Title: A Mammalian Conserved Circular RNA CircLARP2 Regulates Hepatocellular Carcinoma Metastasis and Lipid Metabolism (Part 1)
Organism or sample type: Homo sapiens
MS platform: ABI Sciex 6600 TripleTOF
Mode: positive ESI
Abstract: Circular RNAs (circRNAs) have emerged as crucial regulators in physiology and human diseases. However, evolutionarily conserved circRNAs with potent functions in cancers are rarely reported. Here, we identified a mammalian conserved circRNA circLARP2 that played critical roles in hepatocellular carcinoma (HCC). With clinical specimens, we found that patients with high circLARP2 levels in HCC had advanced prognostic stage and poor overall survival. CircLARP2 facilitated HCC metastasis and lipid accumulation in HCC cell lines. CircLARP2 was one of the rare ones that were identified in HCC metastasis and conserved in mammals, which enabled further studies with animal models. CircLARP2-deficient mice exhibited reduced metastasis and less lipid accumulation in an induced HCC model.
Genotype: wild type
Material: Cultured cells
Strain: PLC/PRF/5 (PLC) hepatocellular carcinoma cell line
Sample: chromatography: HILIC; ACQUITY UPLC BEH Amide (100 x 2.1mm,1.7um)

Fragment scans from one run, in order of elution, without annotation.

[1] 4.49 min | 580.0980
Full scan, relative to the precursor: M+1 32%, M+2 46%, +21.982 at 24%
m/z 208.0135 0.699 | 241.9952 1.000 | 256.1046 0.062 | 377.0653 0.062

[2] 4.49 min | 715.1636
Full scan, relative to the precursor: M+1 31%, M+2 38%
m/z 208.0094 0.639 | 377.0599 1.000 | 483.8541 0.071 | 546.0720 0.105 | 546.1113 0.517 | 546.1934 0.071

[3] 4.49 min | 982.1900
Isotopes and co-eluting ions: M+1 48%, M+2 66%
m/z 176.8724 0.066 | 208.0094 0.131 | 256.0978 0.131 | 377.0817 0.197 | 473.2397 0.197 | 474.2337 0.131 | 475.0236 0.131 | 475.0481 0.262 | 546.1179 1.000 | 644.0573 0.131 | 644.0894 0.197 | 644.1144 0.328 | 715.1374 0.481 | 715.1637 0.464 | 813.1346 0.513 | 884.1474 0.131 | 884.2184 0.509 | 982.1920 0.131

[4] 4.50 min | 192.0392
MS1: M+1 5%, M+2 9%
m/z 43.0147 0.500 | 58.9974 0.500 | 103.0188 1.000

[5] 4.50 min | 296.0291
m/z 135.0023 1.000 | 156.0372 1.000

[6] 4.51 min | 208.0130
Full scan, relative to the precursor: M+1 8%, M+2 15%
m/z 80.0466 0.500 | 84.9938 1.000 | 108.0654 0.500 | 120.0785 0.500 | 138.0480 0.500

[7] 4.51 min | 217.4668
m/z 57.0324 0.400 | 60.0774 0.200 | 85.0236 1.000 | 144.1098 0.200

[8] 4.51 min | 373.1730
m/z 112.0500 0.085 | 156.0424 1.000 | 184.0818 0.057 | 256.0870 0.057

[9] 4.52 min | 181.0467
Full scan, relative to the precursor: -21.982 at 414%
m/z 54.9849 0.243 | 98.9759 1.000

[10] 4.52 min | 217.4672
m/z 57.0356 0.133 | 60.0796 0.067 | 85.0275 1.000 | 144.0964 0.067

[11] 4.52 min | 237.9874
m/z 72.0450 1.000 | 87.0295 1.000 | 94.9344 1.000 | 121.1063 1.000 | 147.0566 1.000 | 178.0596 1.000 | 185.0574 1.000 | 202.0801 1.000

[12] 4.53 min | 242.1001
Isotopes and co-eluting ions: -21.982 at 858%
m/z 154.0810 1.000 | 242.1007 1.000

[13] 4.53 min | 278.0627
m/z 59.0633 1.000

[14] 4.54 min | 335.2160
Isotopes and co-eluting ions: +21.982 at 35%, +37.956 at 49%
m/z 60.0774 0.135 | 85.0288 0.551 | 144.1014 0.045 | 159.0675 0.431 | 204.0244 0.045 | 218.1360 1.000 | 218.1671 0.044

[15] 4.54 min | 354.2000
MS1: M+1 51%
m/z 137.0691 1.000 | 218.1360 0.042

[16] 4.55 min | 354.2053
m/z 137.0706 1.000

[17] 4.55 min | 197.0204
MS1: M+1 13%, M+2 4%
m/z 124.0731 1.000 | 152.9247 1.000

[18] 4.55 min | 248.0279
m/z 56.9613 0.333 | 79.9837 0.333 | 81.9944 1.000 | 86.0932 0.333 | 86.9520 0.333 | 93.9933 0.667 | 119.0887 0.333 | 139.9764 0.333 | 141.9903 0.667 | 144.0101 0.667 | 144.0236 0.667 | 188.0012 0.333

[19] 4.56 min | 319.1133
m/z 81.9969 0.150 | 85.0248 0.150 | 96.9147 0.075 | 112.0068 0.075 | 115.9810 0.150 | 137.0706 0.075 | 141.9987 0.225 | 144.0186 1.000 | 159.0637 0.075 | 170.0381 0.075 | 188.0012 0.439 | 218.1356 0.300 | 301.1530 0.075

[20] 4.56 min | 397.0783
m/z 144.0118 0.075 | 146.0154 0.151 | 176.0567 0.151 | 176.0660 0.301 | 188.0108 0.226 | 209.9923 0.226 | 225.9752 0.588 | 226.0006 0.075 | 226.0344 0.075 | 279.0279 0.075 | 279.0607 0.075 | 296.0272 0.075 | 324.0666 1.000 | 324.1223 0.075 | 337.0344 0.075 | 337.0447 0.075 | 379.0191 0.075

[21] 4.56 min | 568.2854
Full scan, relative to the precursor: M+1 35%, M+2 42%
m/z 104.0496 0.154 | 117.0397 0.154 | 136.0787 0.154 | 169.1030 0.154 | 184.0759 0.154 | 194.0176 0.154 | 194.0352 0.154 | 209.9902 0.463 | 271.1180 1.000 | 281.1444 0.309 | 288.1548 0.772 | 420.2264 0.309 | 434.1848 0.309 | 451.2023 0.309 | 469.1982 0.772 | 469.2286 0.912 | 550.2671 0.309 | 566.5176 0.309

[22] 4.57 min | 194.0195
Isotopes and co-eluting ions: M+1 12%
m/z 45.0425 1.000 | 70.0645 1.000

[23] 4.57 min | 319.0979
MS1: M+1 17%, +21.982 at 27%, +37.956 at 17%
m/z 60.0806 0.200 | 81.9944 0.200 | 85.0262 0.400 | 88.0207 0.200 | 96.9203 0.200 | 112.8935 0.200 | 124.0434 0.200 | 141.9938 0.600 | 144.0119 0.600 | 159.0585 0.200 | 187.9879 0.200 | 188.0110 1.000 | 218.1317 0.400

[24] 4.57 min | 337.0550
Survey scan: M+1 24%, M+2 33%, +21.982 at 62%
m/z 81.9931 0.190 | 82.0021 0.190 | 85.0301 0.379 | 86.9547 0.190 | 102.0895 0.095 | 102.0966 0.095 | 110.9668 0.095 | 114.9000 0.190 | 115.9826 0.284 | 120.1062 0.379 | 141.9887 0.190 | 142.0038 0.474 | 144.0119 0.768 | 144.0254 0.925 | 188.0033 1.000 | 200.0217 0.095 | 206.0041 0.095 | 218.1420 0.284

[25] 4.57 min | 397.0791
m/z 176.0681 0.600 | 188.0033 0.400 | 194.0295 0.200 | 210.0027 0.400 | 225.9628 0.400 | 226.0240 0.200 | 279.0328 0.200 | 296.0202 0.200 | 324.0517 1.000 | 324.0796 0.600 | 337.0373 0.200 | 397.0804 0.200

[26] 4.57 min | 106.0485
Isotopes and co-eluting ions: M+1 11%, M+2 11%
m/z 63.0073 1.000

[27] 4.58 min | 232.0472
m/z 61.0078 0.069 | 82.9976 0.104 | 85.0262 0.257 | 126.0390 0.069 | 133.0874 0.139 | 138.0447 0.069 | 139.0272 0.069 | 146.0579 0.104 | 160.0756 0.104 | 161.0799 1.000

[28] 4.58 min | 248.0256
m/z 81.9919 0.500 | 86.9534 0.500 | 86.9599 0.250 | 93.9947 0.500 | 98.9758 0.750 | 100.9766 0.250 | 115.9826 0.250 | 118.0835 0.250 | 119.0904 0.250 | 141.9887 0.500 | 142.0005 1.000 | 144.0136 0.750

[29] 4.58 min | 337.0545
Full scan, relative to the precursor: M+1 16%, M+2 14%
m/z 59.0579 0.054 | 81.9970 0.162 | 85.0288 0.108 | 86.9508 0.054 | 115.9886 0.108 | 120.1062 0.108 | 139.9865 0.054 | 142.0055 0.270 | 144.0103 0.769 | 159.0674 0.108 | 188.0033 1.000 | 218.1317 0.108 | 292.0300 0.108 | 337.0553 0.054

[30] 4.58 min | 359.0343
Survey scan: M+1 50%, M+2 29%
m/z 70.0609 0.333 | 119.0766 0.333 | 181.9469 0.333 | 181.9583 0.333 | 223.0697 0.333 | 240.0953 1.000 | 240.1171 1.000 | 251.0812 0.333
